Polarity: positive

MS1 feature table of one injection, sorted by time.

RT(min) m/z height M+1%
17.01 629.523 1.2e2 -
17.01 495.441 1.2e2 -
17.01 226.174 9.3e1 -
17.01 352.309 7.0e1 -
17.01 747.532 6.9e1 -
17.01 666.663 6.3e1 -
17.01 706.679 6.3e1 -
17.01 211.166 5.5e1 -
17.01 738.627 4.9e1 -
17.01 635.593 1.4e2 -
17.01 366.317 8.4e1 -
17.01 596.482 8.4e1 -
17.01 489.404 8.2e1 -
17.01 688.643 8.1e1 -
17.01 384.336 7.7e1 -
17.01 193.154 6.6e1 -
17.01 770.620 6.3e1 -
17.01 266.168 5.5e1 -
17.02 659.503 1.0e2 -
17.02 475.379 9.9e1 -
17.02 473.362 9.6e1 -
17.02 513.403 9.4e1 -
17.02 437.367 9.2e1 -
17.02 384.343 7.6e1 -
17.03 507.436 1.4e2 -
17.03 379.300 1.0e2 -
17.03 569.455 9.9e1 -
17.03 406.320 8.3e1 -
17.03 250.174 7.2e1 -
17.03 789.602 5.1e1 -
17.03 525.385 5.0e1 -
17.03 653.645 4.4e1 -
17.04 509.465 1.3e2 -
17.04 491.409 1.2e2 -
17.04 312.322 1.1e2 -
17.04 502.414 9.5e1 -
17.04 725.568 6.8e1 -
17.04 533.348 6.8e1 -
17.04 954.581 6.7e1 66
17.04 555.549 6.7e1 -
17.04 433.337 5.4e1 -
17.04 541.535 5.3e1 -
17.04 409.341 4.8e1 -
17.04 612.159 4.7e1 -
17.05 760.193 1.3e2 40
17.05 493.427 1.3e2 -
17.05 702.508 1.3e2 -
17.05 575.506 1.3e2 -
17.05 657.534 1.2e2 -
17.05 703.523 9.9e1 -
17.05 595.480 8.6e1 -
17.05 471.352 6.8e1 -
17.05 457.341 5.9e1 -
17.05 377.301 5.8e1 -
17.05 714.661 5.7e1 -
17.05 382.327 4.1e1 -
17.06 589.516 1.3e2 -
17.06 527.418 1.2e2 -
17.06 479.418 1.1e2 -
17.06 690.642 1.1e2 -
17.06 499.384 1.0e2 -
17.06 541.424 8.5e1 -
17.06 392.289 7.7e1 -
17.06 102.087 6.3e1 -
17.06 403.291 6.0e1 -
17.06 460.370 5.5e1 -
17.06 693.464 4.9e1 -
17.06 782.636 4.8e1 -
17.06 744.701 3.6e1 -
17.06 543.432 1.2e2 -
17.06 489.323 8.2e1 -
17.06 397.332 7.3e1 -
17.06 411.352 7.2e1 -
17.06 513.506 6.9e1 -
17.06 367.303 6.1e1 -
17.06 716.667 5.8e1 -
17.06 584.591 5.0e1 -
17.06 444.331 4.7e1 -
17.06 349.287 4.2e1 -
17.07 505.427 1.3e2 -
17.07 544.457 1.3e2 -
17.07 553.527 1.3e2 -
17.07 517.425 1.1e2 -
17.07 436.375 9.6e1 -
17.07 513.397 9.4e1 -
17.07 747.554 8.2e1 -
17.07 467.424 8.0e1 -
17.07 611.169 5.2e1 -
17.07 427.378 5.0e1 -
17.07 761.548 5.0e1 -
17.07 547.356 4.6e1 -
17.07 432.342 3.6e1 -
17.08 598.499 1.2e2 -
17.08 425.366 8.4e1 -
17.08 688.500 7.9e1 -
17.08 695.571 6.2e1 -
17.08 527.524 5.6e1 -
17.09 638.621 1.3e2 -
17.09 609.581 1.3e2 -
17.09 503.407 1.2e2 -
